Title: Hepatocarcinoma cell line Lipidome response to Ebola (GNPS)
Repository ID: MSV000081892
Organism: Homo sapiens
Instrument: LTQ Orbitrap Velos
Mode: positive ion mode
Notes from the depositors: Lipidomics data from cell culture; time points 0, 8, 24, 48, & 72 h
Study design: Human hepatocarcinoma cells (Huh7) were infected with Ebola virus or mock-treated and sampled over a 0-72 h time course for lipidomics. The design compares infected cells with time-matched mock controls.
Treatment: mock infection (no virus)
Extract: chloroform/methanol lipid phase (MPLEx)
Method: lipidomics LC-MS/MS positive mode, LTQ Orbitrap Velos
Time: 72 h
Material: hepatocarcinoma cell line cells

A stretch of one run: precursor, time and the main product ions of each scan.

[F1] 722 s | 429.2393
[239.1193,13]
[255.2169,17]
[297.1841,13]
[309.2916,16]
[311.3479,21]
[341.0607,56]
[355.1567,15]
[368.7240,15]
[369.3419,31]
[383.2588,27]
[393.2411,18]
[410.3636,17]
[411.3281,100]
[412.2454,35]

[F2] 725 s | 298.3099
[123.0951,5]
[139.1675,4]
[142.1342,4]
[154.0924,6]
[164.2144,5]
[170.0320,5]
[210.1781,7]
[238.2510,7]
[239.2834,6]
[240.2164,6]
[252.1423,22]
[270.2922,9]
[280.2438,100]
[281.2481,36]

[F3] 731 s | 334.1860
[99.1161,22]
[115.0445,18]
[149.1708,16]
[155.1775,13]
[157.0531,21]
[167.1350,16]
[169.1482,22]
[171.1659,23]
[204.1979,13]
[274.0101,15]
[288.1449,12]
[299.2705,13]
[316.2564,54]
[317.1271,100]

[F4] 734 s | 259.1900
[199.1490,58]
[201.1281,100]
[217.1206,61]
[217.1579,68]
[241.1590,93]
[241.1931,69]

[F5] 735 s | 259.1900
[111.1048,3]
[129.0247,39]
[137.0407,4]
[147.0285,100]
[189.1333,3]
[199.0500,5]
[200.1388,3]
[213.0866,3]
[214.9748,3]
[217.2127,8]
[229.1750,8]
[231.1409,4]
[241.0934,68]
[242.1804,21]

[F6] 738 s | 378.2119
[95.0915,17]
[97.0755,48]
[99.1346,59]
[101.0755,33]
[111.0924,29]
[113.0721,34]
[115.1065,55]
[141.0881,39]
[157.1458,37]
[248.2883,50]
[320.2989,20]
[343.1976,20]
[360.3846,100]
[361.2291,70]

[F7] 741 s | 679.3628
[489.3166,20]
[493.4107,19]
[547.3427,26]
[549.1894,74]
[591.4393,23]
[605.4746,24]
[619.3204,42]
[620.7448,19]
[621.5250,28]
[623.5360,19]
[647.5959,19]
[660.9535,29]
[661.6249,100]
[662.6919,82]

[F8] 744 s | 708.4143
[465.3061,7]
[482.5096,5]
[506.4775,6]
[550.3753,5]
[575.5812,9]
[621.4280,100]
[622.4777,33]
[646.6743,5]
[648.5155,11]
[650.2992,5]
[664.2472,9]
[689.7661,9]
[690.7206,20]
[691.5839,7]

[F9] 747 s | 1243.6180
[509.3386,2]
[510.2258,4]
[566.3824,2]
[621.3132,76]
[622.3326,100]
[623.3574,79]
[965.8935,3]

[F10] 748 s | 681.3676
[363.1895,7]
[423.2997,5]
[437.2706,8]
[451.3390,5]
[551.3869,8]
[593.3282,5]
[609.4095,4]
[621.4213,34]
[622.3691,100]
[625.5068,12]
[639.4387,26]
[645.4465,6]
[662.7313,5]
[663.6650,10]

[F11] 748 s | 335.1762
[159.0400,2]
[193.0746,2]
[213.1213,6]
[215.1796,7]
[223.0728,22]
[243.1507,52]
[271.2064,36]
[277.1789,11]
[279.1097,100]
[281.1017,8]
[295.2511,3]
[305.3000,3]
[317.3675,4]

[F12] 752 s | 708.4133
[324.2430,7]
[376.2155,9]
[380.1772,8]
[392.3926,12]
[478.7367,8]
[577.6503,15]
[578.6450,7]
[618.3687,11]
[621.3950,100]
[622.4357,21]
[648.7067,9]
[679.5495,10]
[689.5627,18]
[691.4462,8]

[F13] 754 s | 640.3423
[433.1698,11]
[434.1924,12]
[509.1551,5]
[510.3928,11]
[542.4714,18]
[566.3906,5]
[580.4702,9]
[582.5477,5]
[583.4071,5]
[584.4167,27]
[604.5190,6]
[605.4960,8]
[622.5490,25]
[623.5314,100]

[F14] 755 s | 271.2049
[113.0811,4]
[137.1716,4]
[139.1687,4]
[159.1664,38]
[171.1544,8]
[173.2050,7]
[185.1512,3]
[197.1638,14]
[213.1906,8]
[215.1643,100]
[225.2719,12]
[229.2114,9]
[243.2530,6]
[253.1791,31]

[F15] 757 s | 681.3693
[184.0836,51]
[262.2575,33]
[365.2259,29]
[500.5815,40]
[509.3329,34]
[551.2924,77]
[567.2602,28]
[593.2308,48]
[607.3441,30]
[620.6852,29]
[621.5673,77]
[622.3790,97]
[623.4304,35]
[663.4243,100]

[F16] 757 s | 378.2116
[85.0975,18]
[99.0257,56]
[109.0148,16]
[111.1350,15]
[115.0722,66]
[123.1390,26]
[137.1008,16]
[141.1461,20]
[157.0839,38]
[159.0714,16]
[248.1454,58]
[342.9650,28]
[360.3049,100]
[361.2534,52]

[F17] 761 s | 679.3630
[184.0315,100]
[185.1744,16]
[363.2687,7]
[435.1805,8]
[475.3078,9]
[491.2946,16]
[505.5219,8]
[549.3923,28]
[603.4491,9]
[619.2321,14]
[621.4492,12]
[647.4442,9]
[661.4050,65]
[662.5963,48]

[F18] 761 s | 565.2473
[215.2510,4]
[241.1726,5]
[271.1812,11]
[279.1260,6]
[335.1750,19]
[453.1740,9]
[477.4156,2]
[504.3647,2]
[505.4037,4]
[507.2506,4]
[509.2194,100]
[546.5273,5]
[547.4005,18]
[548.3717,6]

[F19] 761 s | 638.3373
[97.0644,2]
[99.0440,3]
[115.0750,2]
[336.0237,2]
[337.0250,5]
[338.0261,4]
[393.0876,9]
[394.0900,7]
[470.1247,3]
[525.1801,10]
[526.1852,32]
[581.2417,14]
[582.2463,100]

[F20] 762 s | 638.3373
[508.3788,4]
[526.2616,2]
[578.4969,5]
[580.4999,4]
[581.3311,12]
[582.3177,100]
[603.5339,3]
[620.5219,9]
[621.5389,14]
[629.5822,3]

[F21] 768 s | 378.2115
[97.0492,60]
[99.0758,52]
[101.0806,35]
[111.0034,40]
[113.1027,65]
[115.0343,79]
[123.1083,29]
[137.1280,24]
[141.0933,45]
[157.0995,46]
[248.1242,36]
[318.1013,27]
[360.2532,100]
[361.1876,57]

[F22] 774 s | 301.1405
[123.1314,15]
[137.1482,13]
[171.1029,14]
[182.9570,11]
[213.2145,15]
[215.1152,14]
[241.2009,35]
[243.1898,17]
[255.1781,23]
[256.9904,15]
[259.2214,11]
[265.2339,11]
[283.1449,100]
[284.1364,32]

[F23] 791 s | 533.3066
[123.1409,8]
[343.2027,9]
[403.3058,20]
[419.0292,9]
[445.0879,14]
[457.4343,9]
[473.3360,29]
[475.3813,16]
[497.3424,11]
[498.2880,13]
[514.5938,13]
[515.3628,100]
[516.3567,35]
[524.9684,44]

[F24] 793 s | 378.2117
[95.0858,26]
[97.0730,51]
[99.0673,60]
[101.0626,26]
[111.1246,23]
[112.9424,38]
[115.1087,55]
[123.0777,36]
[141.1013,28]
[157.0991,35]
[248.1716,56]
[318.2705,23]
[360.3505,100]
[361.2170,81]

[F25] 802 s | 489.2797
[317.2283,13]
[359.2436,14]
[377.2059,28]
[401.2326,18]
[427.2142,7]
[429.3379,17]
[431.3596,17]
[433.2179,9]
[445.2130,10]
[453.3958,14]
[454.3380,9]
[471.2481,100]
[472.2842,43]
[480.8608,41]

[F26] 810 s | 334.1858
[99.1052,13]
[101.1201,18]
[115.1538,21]
[149.0898,21]
[155.1555,20]
[157.1348,23]
[169.1994,25]
[171.1008,39]
[271.1911,14]
[274.2408,19]
[275.2261,12]
[299.2210,24]
[316.2427,71]
[317.2447,100]

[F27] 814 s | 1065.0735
[547.0994,6]
[573.1025,100]
[601.0509,62]
[616.8553,9]
[618.5975,7]
[619.2513,8]
[820.4958,6]
[933.6676,8]
[934.9075,9]
[977.9366,6]
[980.5946,7]
[1005.4658,18]
[1046.7568,27]
[1047.5792,15]

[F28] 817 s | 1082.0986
[573.1403,39]
[601.1243,76]
[619.2212,9]
[1063.3544,5]
[1064.4515,28]
[1065.1741,100]

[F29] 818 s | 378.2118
[97.0809,46]
[99.1374,38]
[101.1168,28]
[111.1374,25]
[113.1128,37]
[115.1064,54]
[123.0755,31]
[137.0747,23]
[141.1576,21]
[157.1533,36]
[248.2509,22]
[359.4342,19]
[360.3409,100]
[361.1975,63]

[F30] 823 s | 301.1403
[123.0846,10]
[155.1086,11]
[185.1613,7]
[213.1304,28]
[240.1699,25]
[241.1817,25]
[243.2721,10]
[245.2831,8]
[255.2639,23]
[259.1633,9]
[273.1699,11]
[283.1607,100]
[284.1806,21]
[301.1371,87]

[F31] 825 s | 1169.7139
[365.3301,80]
[553.5348,44]
[605.3686,38]
[867.7410,69]
[880.4789,41]
[913.5045,73]
[927.8573,37]
[1025.9011,39]
[1039.4923,54]
[1068.7727,45]
[1109.8363,64]
[1113.6737,73]
[1152.0939,41]
[1153.0996,100]

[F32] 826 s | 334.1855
[113.1035,23]
[115.1563,23]
[123.1436,12]
[149.1459,18]
[155.1311,11]
[157.1044,15]
[169.1543,35]
[171.1726,26]
[276.1638,12]
[288.2810,11]
[299.2867,17]
[306.2980,12]
[316.1848,75]
[317.2277,100]

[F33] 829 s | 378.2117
[85.0022,11]
[97.1269,48]
[99.0652,39]
[101.1270,16]
[111.1267,27]
[113.0991,26]
[115.1023,62]
[123.0806,30]
[141.1376,18]
[157.1272,30]
[248.1811,35]
[343.2461,20]
[360.3221,100]
[361.2832,42]

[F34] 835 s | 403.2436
[255.2813,8]
[271.1337,9]
[283.3338,50]
[284.2915,12]
[326.2840,9]
[329.2331,23]
[343.1286,19]
[345.2821,10]
[347.1997,10]
[359.2961,7]
[361.2994,9]
[367.3917,9]
[385.3316,100]
[386.2334,35]

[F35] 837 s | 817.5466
[219.1263,38]
[283.0047,58]
[457.3537,26]
[557.4423,27]
[587.3307,27]
[632.4740,27]
[671.4387,32]
[687.4568,83]
[729.5366,26]
[757.4340,56]
[758.5583,50]
[759.3929,31]
[799.6202,100]
[800.7690,58]

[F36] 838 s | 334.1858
[97.1027,19]
[109.1211,15]
[113.1142,32]
[115.1165,25]
[123.1557,17]
[149.0652,15]
[167.1717,22]
[169.1715,21]
[171.1914,19]
[204.0926,17]
[274.1511,13]
[276.2120,13]
[316.2760,82]
[317.1180,100]

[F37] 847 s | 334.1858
[99.1074,30]
[101.1369,30]
[109.0736,26]
[113.0664,33]
[115.0009,34]
[149.1549,23]
[167.0493,23]
[169.1350,32]
[171.0869,34]
[204.1202,23]
[274.3063,27]
[306.2265,22]
[316.1270,100]
[317.1703,98]

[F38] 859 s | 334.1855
[99.0886,27]
[101.0886,27]
[111.1057,16]
[113.1265,32]
[115.1368,25]
[141.1553,19]
[149.1292,21]
[157.0935,22]
[167.1424,16]
[169.2050,22]
[171.2207,29]
[299.2643,19]
[316.2594,87]
[317.2363,100]

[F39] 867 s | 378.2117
[97.0927,33]
[98.9784,62]
[101.1141,31]
[113.1212,22]
[115.0853,58]
[123.0706,36]
[141.1268,32]
[157.1359,32]
[248.2765,34]
[290.2464,21]
[318.1857,22]
[343.2462,22]
[360.3640,100]
[361.3161,64]

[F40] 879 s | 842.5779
[463.1775,42]
[481.2537,23]
[485.3255,100]
[542.5002,23]
[577.4216,25]
[712.4312,46]
[722.9076,27]
[729.5561,24]
[754.4415,21]
[755.5210,47]
[779.9999,34]
[824.7825,65]
[825.7140,26]
[834.0271,24]

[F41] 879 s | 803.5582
[184.0733,43]
[185.0767,6]
[219.1745,100]
[220.1777,72]
[221.1801,15]
[460.7293,5]
[500.8856,5]
[549.2336,5]
[596.5493,5]
[629.6953,5]
[649.9033,6]
[716.4334,19]
[765.5887,5]
[782.0142,5]

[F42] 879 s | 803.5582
[203.1276,7]
[204.1347,5]
[219.1502,100]
[220.1563,82]
[221.1754,18]
[673.4148,3]
[715.5773,4]
[716.5947,3]
[729.4342,5]
[730.4750,14]
[784.6037,5]
[785.7614,27]
[786.5972,48]

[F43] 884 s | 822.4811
[386.1558,11]
[518.2156,7]
[549.5906,9]
[551.5663,6]
[577.3764,5]
[604.3173,100]
[637.5585,7]
[692.4641,10]
[735.3999,11]
[762.6136,16]
[763.6131,36]
[766.4380,18]
[803.8767,6]
[804.6616,15]

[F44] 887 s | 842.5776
[326.2371,12]
[382.4269,14]
[485.3057,17]
[586.2792,13]
[640.6163,14]
[656.5919,16]
[657.5701,12]
[726.5062,14]
[743.2490,23]
[755.5248,36]
[783.9371,15]
[784.6818,12]
[824.6202,19]
[842.5886,100]

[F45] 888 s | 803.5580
[184.0735,27]
[219.1745,100]
[220.1779,83]
[221.1808,15]
[326.6906,2]
[351.2522,3]
[364.4110,2]
[451.0672,2]
[472.0996,3]
[585.0536,3]
[711.3564,3]
[715.4301,10]
[716.4318,36]
[734.2479,3]

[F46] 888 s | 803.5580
[203.1202,6]
[204.2000,4]
[219.1904,100]
[220.1827,77]
[221.1699,18]
[561.1559,4]
[562.2921,3]
[715.6665,11]
[716.5560,11]
[729.7211,6]
[730.6125,11]
[784.5737,6]
[785.7909,22]
[786.6066,49]

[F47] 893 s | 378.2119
[95.1187,22]
[97.1092,49]
[99.0205,55]
[101.0285,25]
[111.0742,27]
[113.1122,40]
[115.0768,46]
[123.0572,25]
[141.0764,35]
[155.1964,20]
[157.1414,43]
[248.2159,42]
[360.2697,100]
[361.2464,68]

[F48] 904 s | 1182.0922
[573.0627,15]
[588.9414,5]
[601.0959,29]
[619.0784,11]
[673.1038,27]
[701.1708,25]
[719.0200,8]
[765.0136,6]
[797.7448,4]
[1035.7860,5]
[1138.2040,5]
[1163.7001,12]
[1164.6223,26]
[1165.2500,100]

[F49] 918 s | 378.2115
[97.1211,46]
[99.0635,54]
[111.0762,35]
[113.0619,27]
[115.1013,42]
[123.1267,20]
[141.1078,31]
[157.0735,47]
[231.0587,14]
[248.1935,27]
[318.1784,23]
[343.2856,18]
[360.2240,100]
[361.1977,48]

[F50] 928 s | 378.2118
[97.0581,56]
[99.1355,72]
[101.1092,33]
[111.0574,35]
[113.1429,36]
[114.9861,69]
[123.0679,29]
[141.1702,31]
[157.1703,42]
[231.1880,41]
[248.1882,35]
[359.3646,33]
[360.3663,83]
[361.1802,100]

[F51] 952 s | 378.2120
[97.1164,48]
[99.0424,76]
[113.1545,44]
[115.0795,73]
[123.0511,28]
[141.1071,24]
[142.1729,22]
[157.0685,47]
[191.1571,19]
[248.0374,47]
[318.1302,41]
[342.7639,27]
[360.2922,80]
[361.2923,100]

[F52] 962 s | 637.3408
[281.1284,3]
[297.1381,3]
[311.1855,5]
[319.0357,2]
[337.1461,4]
[353.2151,5]
[367.2044,12]
[375.1250,42]
[385.2311,4]
[417.1530,4]
[431.1802,100]
[431.8476,4]
[449.1610,3]
[581.2762,26]

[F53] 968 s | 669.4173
[253.1461,17]
[283.3522,19]
[308.2245,57]
[309.3669,25]
[311.1651,18]
[362.3986,25]
[477.3570,15]
[481.3526,17]
[539.3744,19]
[571.6534,50]
[593.5334,21]
[609.4422,47]
[611.4356,100]
[651.4144,83]

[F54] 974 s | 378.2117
[99.0698,58]
[111.1512,17]
[113.1318,28]
[115.0919,56]
[123.1508,18]
[141.1201,24]
[142.1273,19]
[157.0905,44]
[248.2069,29]
[318.2822,19]
[343.2375,17]
[359.4313,19]
[360.3029,100]
[361.2251,40]

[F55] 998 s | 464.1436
[94.0115,6]
[149.0450,21]
[154.8269,6]
[163.1850,7]
[209.8622,6]
[225.0451,6]
[341.0152,18]
[342.0177,17]
[343.0156,100]
[347.1933,6]
[359.0290,19]
[360.0289,20]
[361.0261,79]
[431.0869,41]

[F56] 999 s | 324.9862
[123.0859,16]
[137.1094,16]
[193.0874,8]
[209.0543,10]
[223.2547,8]
[236.9070,7]
[265.1493,22]
[267.1969,20]
[279.1934,25]
[289.2785,19]
[297.1725,7]
[306.1597,16]
[307.1987,100]
[308.3577,7]

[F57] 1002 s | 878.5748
[573.4469,33]
[575.7377,37]
[693.5672,61]
[748.5914,43]
[791.5312,57]
[802.6117,35]
[804.6862,32]
[818.5980,100]
[819.6234,70]
[822.5266,52]
[842.7090,36]
[860.6573,84]
[861.4461,88]
[862.0773,97]

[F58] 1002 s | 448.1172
[133.1637,6]
[149.0450,25]
[150.0432,8]
[151.0415,11]
[167.0549,6]
[169.0873,6]
[324.9692,8]
[342.0159,17]
[343.0140,49]
[344.0159,100]
[360.0291,26]
[361.0270,31]
[362.0270,79]
[432.0873,18]

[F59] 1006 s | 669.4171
[283.2071,4]
[311.3892,6]
[445.8550,4]
[457.4429,4]
[544.5950,6]
[549.5464,9]
[571.6525,57]
[575.4201,6]
[593.9005,6]
[611.4955,100]
[618.6299,4]
[634.5312,4]
[651.6387,7]
[661.1411,5]

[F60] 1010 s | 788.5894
[601.6464,15]
[602.6866,23]
[603.6403,100]
[729.7748,3]
[730.6768,96]
